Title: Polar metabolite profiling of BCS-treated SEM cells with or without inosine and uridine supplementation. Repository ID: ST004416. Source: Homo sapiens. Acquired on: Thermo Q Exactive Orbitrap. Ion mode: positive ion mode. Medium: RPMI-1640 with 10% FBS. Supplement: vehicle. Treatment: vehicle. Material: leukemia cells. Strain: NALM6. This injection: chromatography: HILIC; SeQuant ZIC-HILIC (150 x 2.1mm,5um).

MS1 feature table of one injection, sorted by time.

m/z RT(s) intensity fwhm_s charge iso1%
240.050 787 2.0e5 13 - -
176.034 787 1.7e5 11 - -
129.018 787 1.6e5 11 - -
714.474 787 1.5e5 15 - -
152.034 787 1.4e5 23 - -
353.119 787 1.4e5 13 - -
388.022 787 1.2e5 20 - -
74.014 787 1.1e5 11 - -
383.129 787 1.1e5 12 - -
166.050 787 1.1e5 17 - -
268.045 787 9.1e4 12 - -
111.008 787 8.2e4 13 - -
986.193 787 7.1e4 6 - -
400.053 787 7.1e4 13 - -
80.518 787 5.9e4 9 - -
429.289 787 5.1e4 55 - -
555.146 788 5.3e5 17 1 24
367.134 788 5.1e5 15 1 14
714.725 788 2.1e5 32 - -
659.747 788 1.1e5 8 - -
828.756 788 9.2e4 46 - -
665.186 788 7.6e4 8 - -
422.036 788 7.4e4 13 - -
85.028 788 7.4e4 14 - -
118.090 788 6.3e4 60 - -
680.478 788 5.8e4 44 - -
426.050 788 5.5e4 12 - -
344.050 790 2.8e5 8 - -
714.892 790 2.4e5 9 - -
419.081 790 1.3e5 54 - -
385.072 790 1.3e5 15 - -
988.648 790 1.0e5 12 - -
469.129 790 6.4e4 11 - -
200.128 790 5.4e4 101 - -
714.641 791 2.2e5 20 - -
779.426 791 1.2e5 25 - -
779.608 791 1.1e5 25 - -
715.059 791 9.7e4 19 - -
779.699 791 7.6e4 9 - -
341.003 791 5.4e4 25 - -
459.074 791 5.3e4 35 - -
857.369 791 5.2e4 8 - -
382.014 792 8.7e4 18 - -
714.390 792 7.0e4 25 - -
659.901 793 7.4e4 14 - -
250.051 793 7.1e4 42 - -
714.558 794 2.4e5 12 - -
779.882 794 5.3e4 32 - -
443.304 794 5.3e4 44 - -
476.196 795 9.4e4 11 - -
659.825 797 6.7e4 12 - -
779.335 797 6.5e4 12 - -
340.027 798 5.1e4 17 - -
110.071 800 1.9e5 124 - -
131.089 800 6.0e4 19 - -
84.081 800 5.9e4 25 - -
154.130 801 7.6e4 20 - -
177.109 803 1.3e5 20 - -
130.086 804 9.0e5 23 - -
147.113 804 8.3e5 22 - -
136.100 804 1.6e5 22 - -
712.076 804 7.0e4 13 - -
779.790 804 6.3e4 30 - -
154.124 806 2.8e5 22 - -
199.091 806 9.4e4 19 - -
129.102 806 9.1e4 35 - -
90.095 807 1.4e5 23 - -
148.116 807 5.5e4 23 - -
621.944 810 5.4e4 23 - -
266.172 812 5.6e4 41 - -
214.032 814 7.0e4 37 - -
714.975 815 9.0e4 18 - -
230.027 818 5.4e4 32 - -
160.076 820 1.1e5 70 - -
142.948 822 5.2e4 42 - -
371.021 824 3.0e5 18 1 16
349.039 824 2.4e5 20 1 15
393.003 824 9.4e4 18 - -
386.995 824 7.1e4 14 - -
244.023 824 5.1e4 26 - -
366.066 827 6.6e5 20 1 14
281.029 827 9.2e4 23 - -
185.118 828 1.5e5 15 - -
706.367 829 7.4e4 32 - -
93.021 829 5.2e4 32 - -
130.123 829 5.2e4 44 - -
618.198 830 1.0e5 8 - -
75.075 830 9.5e4 7 - -
560.108 830 8.7e4 20 - -
322.295 830 5.7e4 121 - -
175.111 831 5.0e5 9 - -
70.065 831 3.3e5 10 - -
175.108 831 2.0e5 8 - -
175.106 831 9.6e4 7 - -
428.036 831 9.2e4 13 - -
270.148 833 2.2e5 74 - -
710.792 833 5.7e4 37 - -
175.179 834 3.1e5 11 - -
367.093 834 6.9e4 70 - -
75.075 835 1.4e5 5 - -
710.649 835 1.2e5 18 - -
74.023 835 8.1e4 24 - -
621.943 835 6.8e4 19 - -
317.049 835 6.6e4 19 - -
229.091 835 6.6e4 17 - -
219.109 835 6.0e4 20 - -
401.032 835 5.4e4 24 - -
157.170 836 1.8e5 143 - -
73.063 836 8.6e4 26 - -
712.220 836 8.5e4 27 - -
828.756 836 8.2e4 29 - -
618.323 836 8.0e4 17 - -
705.938 836 5.9e4 18 - -
118.065 836 5.7e4 25 - -
87.079 836 5.6e4 33 - -
118.082 836 5.1e4 32 - -
158.092 837 8.1e5 29 1 7
130.097 837 5.8e5 27 1 8
197.101 837 4.8e5 23 - -
184.130 837 4.6e5 25 - -
70.065 837 4.1e5 15 - -
185.136 837 2.0e5 15 - -
386.206 837 8.9e4 17 - -
175.058 839 3.5e5 18 - -
219.083 839 2.0e5 21 - -
185.059 839 1.2e5 24 - -
185.139 839 1.0e5 25 - -
994.105 839 7.0e4 13 - -
295.068 839 6.5e4 13 - -
175.125 840 4.1e5 21 - -
138.105 840 2.2e5 35 - -
185.134 840 1.6e5 25 - -
157.108 840 1.4e5 18 - -
175.133 840 1.3e5 20 - -
175.090 840 7.2e4 68 - -
167.117 840 6.4e4 11 - -
185.112 840 5.6e4 7 - -
355.154 841 2.9e5 98 - -
177.123 841 2.9e5 27 - -
185.118 841 2.6e5 14 - -
122.084 841 8.3e4 25 - -
179.090 841 6.7e4 18 - -
238.115 841 5.4e4 21 - -
175.112 842 6.4e5 14 - -
167.104 842 2.3e5 25 - -
175.060 842 2.0e5 18 - -
207.109 842 1.9e5 23 - -
253.096 842 1.1e5 26 - -
175.136 842 9.1e4 8 - -
288.195 842 5.3e4 64 - -
213.123 842 5.1e4 158 - -
175.129 843 4.9e5 15 - -
175.055 843 2.1e5 6 - -
617.947 843 1.5e5 18 - -
617.822 843 1.0e5 8 - -
175.112 844 4.4e5 7 - -
175.182 844 3.1e5 12 - -
75.075 844 1.6e5 6 - -
185.119 846 2.2e5 32 - -
468.389 846 6.1e4 53 - -
621.067 847 1.1e5 18 - -
714.893 847 5.8e4 7 - -
185.143 847 5.2e4 13 - -
305.268 847 5.2e4 243 - -
356.157 848 5.1e4 20 - -
185.120 849 1.7e5 13 - -
252.163 849 6.4e4 29 - -
175.112 850 4.1e5 16 - -
827.754 852 9.0e4 30 - -
766.852 852 7.8e4 7 - -
621.819 854 9.9e4 7 - -
435.219 854 5.4e4 81 - -
706.225 855 7.4e4 7 - -
189.135 859 2.3e5 28 - -
712.362 859 9.6e4 36 - -
531.059 865 5.9e4 24 - -
526.104 866 8.0e4 47 - -
175.180 868 9.5e4 17 - -
712.219 874 7.8e4 11 - -
706.368 876 6.0e4 8 - -
621.192 878 1.8e5 31 - -
262.050 878 7.9e4 84 - -
712.076 884 8.3e4 20 - -
166.071 889 5.6e4 146 - -
710.649 891 5.8e4 13 - -
618.323 893 6.6e4 29 - -
705.938 900 5.8e4 23 - -
430.000 905 4.4e5 20 1 16
450.930 905 1.9e5 19 1 21
456.938 906 1.2e5 23 - -
712.362 906 5.6e4 48 - -
617.947 907 1.2e5 38 - -
434.956 908 2.3e5 20 1 15
118.090 912 5.1e4 16 - -
993.706 913 6.6e4 65 - -
234.061 914 5.6e4 138 - -
233.077 917 6.6e4 154 - -
712.219 918 5.7e4 17 - -
828.757 921 5.8e4 31 - -
322.910 921 5.1e4 184 - -
